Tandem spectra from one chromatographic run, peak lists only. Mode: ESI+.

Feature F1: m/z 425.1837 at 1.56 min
#m/z;Int.
75.0400;0.01
107.0492;0.17
125.1653;0.01
129.0311;0.01
157.0473;0.13
185.0422;0.04
250.9660;0.01
263.0907;0.01
308.9914;0.01
309.0942;0.03
319.1015;0.01
319.2519;0.01
363.0439;0.01
425.1798;1.00

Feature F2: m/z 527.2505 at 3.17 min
#m/z;Int.
97.9780;0.06
415.4173;0.06
437.9821;0.06
483.2569;0.60
527.2480;1.00

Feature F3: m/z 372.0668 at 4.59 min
#m/z;Int.
98.9844;1.00
174.9925;0.40
251.0007;0.19
327.0075;0.06

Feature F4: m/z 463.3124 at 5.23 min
#m/z;Int.
405.2625;0.02
411.3630;0.20
445.2932;1.00
463.3113;0.23

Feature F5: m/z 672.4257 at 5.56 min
#m/z;Int.
93.0701;0.77
95.0857;0.44
105.0701;0.64
107.0857;0.95
119.0857;0.75
121.1014;1.00
123.0805;0.41
131.0857;0.55
133.1013;0.76
143.0858;0.62
145.1014;0.98
147.0807;0.47
149.0965;0.47
151.0759;0.45
157.1015;0.81
159.0808;0.46
159.1170;0.63
161.0964;0.47
165.0915;0.54
167.1071;0.92
171.1172;0.55
175.1119;0.41
183.1173;0.42
193.1227;0.54
197.1329;0.41
209.1328;0.45
221.1542;0.70
233.1538;0.94

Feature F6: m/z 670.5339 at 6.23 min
#m/z;Int.
91.0543;0.02
111.0441;0.04
119.0857;1.00
137.0599;0.26
231.1752;0.03
249.1849;0.04
277.1801;0.39
295.1899;0.11
313.2738;0.23
351.2160;0.12
589.4462;0.27

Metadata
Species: Cucumis melo
MS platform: Q Exactive
Treatment: Pseudomonas 1606 and 3610 together
Material: leaf 2
Data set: bacterized plants
MassIVE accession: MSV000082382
